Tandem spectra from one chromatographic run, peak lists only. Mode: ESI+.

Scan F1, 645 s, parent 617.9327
mz = 615.445, 133.086, 144.077, 166.091, 177.112, 377.216, 333.187, 188.102, 421.241, 210.118, 331.186, 102.068, 221.139, 569.316
int = 100, 92, 68, 63, 55, 48, 36, 33, 28, 27, 27, 27, 25, 23

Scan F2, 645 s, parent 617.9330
mz = 166.089, 133.087, 144.078, 377.212, 177.114, 221.138, 615.450, 188.102, 421.239, 117.094, 613.346, 333.187, 102.068
int = 100, 92, 88, 79, 61, 56, 45, 40, 39, 32, 31, 28, 26

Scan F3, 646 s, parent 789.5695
mz = 789.569, 184.074
int = 100, 9

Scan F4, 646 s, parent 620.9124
mz = 620.911, 166.089, 133.088, 144.080, 333.186
int = 100, 8, 6, 6, 5

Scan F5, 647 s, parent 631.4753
mz = 631.475, 598.893
int = 100, 1

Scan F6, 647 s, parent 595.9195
mz = 133.087, 144.079, 177.114, 166.091, 188.103, 377.215, 221.139, 421.240
int = 100, 98, 95, 80, 40, 39, 30, 24

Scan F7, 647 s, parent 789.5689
mz = 789.568, 184.073
int = 100, 22

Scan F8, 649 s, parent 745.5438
mz = 745.543
int = 100

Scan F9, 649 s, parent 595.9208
mz = 177.112, 144.078, 133.087, 377.225, 166.089, 221.143
int = 100, 87, 85, 60, 54, 53

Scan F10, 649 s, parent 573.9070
mz = 133.087, 166.090, 177.112, 377.213, 144.077, 188.105, 221.138, 569.313, 421.247, 571.413, 413.293, 570.312, 210.119, 289.163, 333.187
int = 100, 81, 67, 53, 49, 40, 39, 35, 29, 29, 23, 22, 22, 22, 22

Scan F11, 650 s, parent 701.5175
mz = 701.518, 111.118, 699.502
int = 100, 1, 1

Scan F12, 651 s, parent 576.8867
mz = 576.887, 333.194, 177.111, 166.086, 144.078
int = 100, 9, 6, 6, 5

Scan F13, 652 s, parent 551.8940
mz = 133.086, 177.114, 144.077, 377.208, 188.103, 166.088, 421.248, 333.191, 375.199, 419.222, 507.273, 525.288, 221.139
int = 100, 54, 45, 44, 41, 38, 33, 25, 22, 22, 21, 20, 19

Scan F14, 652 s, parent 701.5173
mz = 701.517, 184.075
int = 100, 2

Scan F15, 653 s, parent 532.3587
mz = 532.359, 177.111, 133.085, 377.218, 188.105, 144.075, 166.092, 395.215, 525.284, 221.139, 481.265
int = 100, 7, 6, 6, 5, 5, 5, 4, 4, 3, 3

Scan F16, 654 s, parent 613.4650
mz = 613.464, 611.422
int = 100, 1

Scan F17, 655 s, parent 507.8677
mz = 144.078, 177.112, 377.213, 188.101, 133.087, 481.263, 166.088
int = 100, 67, 64, 51, 50, 40, 36

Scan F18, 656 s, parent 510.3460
mz = 510.346, 333.186, 144.075
int = 100, 7, 7

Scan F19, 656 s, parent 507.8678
mz = 144.078, 177.112, 133.088, 481.259, 421.240
int = 100, 78, 73, 72, 51

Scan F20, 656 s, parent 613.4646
mz = 613.464, 611.411
int = 100, 3

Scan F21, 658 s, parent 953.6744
mz = 953.675
int = 100

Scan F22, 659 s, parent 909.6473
mz = 909.647
int = 100

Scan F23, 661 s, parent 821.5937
mz = 821.594
int = 100

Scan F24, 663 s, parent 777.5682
mz = 777.569, 184.075, 775.558
int = 100, 4, 3

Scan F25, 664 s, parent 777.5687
mz = 777.569, 184.073, 775.551
int = 100, 2, 2

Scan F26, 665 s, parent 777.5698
mz = 777.570, 184.073, 133.087
int = 100, 2, 1

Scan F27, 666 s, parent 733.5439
mz = 733.545, 731.524, 184.073
int = 100, 2, 2

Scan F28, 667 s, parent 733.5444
mz = 733.544, 731.527
int = 100, 2

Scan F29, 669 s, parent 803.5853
mz = 803.584, 733.548, 801.531, 184.073
int = 100, 5, 5, 4

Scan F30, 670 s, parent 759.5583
mz = 759.558, 184.074, 690.525, 757.515
int = 100, 11, 4, 3

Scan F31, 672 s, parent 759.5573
mz = 759.557, 184.072, 757.495, 185.074, 689.515
int = 100, 19, 6, 5, 4

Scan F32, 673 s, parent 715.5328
mz = 715.532, 714.548
int = 100, 3

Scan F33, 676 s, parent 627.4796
mz = 627.480, 625.470
int = 100, 3

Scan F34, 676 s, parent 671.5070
mz = 671.506, 670.501
int = 100, 5

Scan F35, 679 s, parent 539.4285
mz = 539.429, 133.086
int = 100, 1

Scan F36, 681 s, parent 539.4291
mz = 539.429, 539.366, 539.871
int = 100, 12, 6

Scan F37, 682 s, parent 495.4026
mz = 495.403, 495.338, 495.840
int = 100, 10, 7

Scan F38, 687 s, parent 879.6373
mz = 879.637
int = 100

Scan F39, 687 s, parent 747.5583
mz = 747.558, 745.542, 744.506
int = 100, 9, 5

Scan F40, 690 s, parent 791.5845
mz = 791.582, 309.278
int = 100, 3

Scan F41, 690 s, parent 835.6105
mz = 835.611
int = 100

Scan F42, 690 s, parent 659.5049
mz = 659.507, 283.262, 656.434, 657.479, 656.930
int = 100, 4, 3, 3, 3

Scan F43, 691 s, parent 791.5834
mz = 791.584
int = 100

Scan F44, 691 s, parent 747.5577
mz = 747.557
int = 100

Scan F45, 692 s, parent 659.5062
mz = 659.506, 283.264, 657.442, 656.935, 656.429
int = 100, 7, 6, 5, 5

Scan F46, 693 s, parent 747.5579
mz = 747.557
int = 100

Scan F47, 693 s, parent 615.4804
mz = 615.480, 613.468
int = 100, 5

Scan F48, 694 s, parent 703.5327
mz = 703.533, 701.506
int = 100, 1

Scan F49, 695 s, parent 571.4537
mz = 571.455, 569.438, 568.886
int = 100, 7, 3

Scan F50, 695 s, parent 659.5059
mz = 659.506, 657.488, 656.940, 656.438
int = 100, 4, 2, 1

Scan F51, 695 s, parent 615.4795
mz = 615.479, 612.907, 613.411, 612.412, 613.463
int = 100, 9, 7, 5, 5

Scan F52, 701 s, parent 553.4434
mz = 553.444, 551.629, 550.627, 495.408
int = 100, 44, 34, 6

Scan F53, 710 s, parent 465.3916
mz = 465.392, 464.213
int = 100, 5

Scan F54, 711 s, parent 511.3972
mz = 511.398, 451.375, 509.413, 452.385, 393.326
int = 100, 12, 6, 3, 2

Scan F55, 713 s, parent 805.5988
mz = 805.597, 802.568, 803.559, 801.567
int = 100, 9, 6, 5

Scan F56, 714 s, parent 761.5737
mz = 761.572, 759.560
int = 100, 4

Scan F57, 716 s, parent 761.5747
mz = 761.575, 758.549, 759.568
int = 100, 5, 4

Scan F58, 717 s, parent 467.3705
mz = 467.370, 407.350, 408.352, 465.391
int = 100, 11, 5, 3

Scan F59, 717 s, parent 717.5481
mz = 717.548, 576.517, 715.548
int = 100, 2, 2

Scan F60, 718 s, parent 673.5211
mz = 673.521, 671.495, 670.502
int = 100, 3, 2

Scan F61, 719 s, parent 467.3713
mz = 467.371, 407.351, 408.351
int = 100, 11, 3

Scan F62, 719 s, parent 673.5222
mz = 673.523
int = 100

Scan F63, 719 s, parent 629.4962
mz = 629.495, 627.480
int = 100, 11

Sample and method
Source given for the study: Homo sapiens
Mass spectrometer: maXis
Sample: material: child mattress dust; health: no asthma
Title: Mattress Dust
Accession: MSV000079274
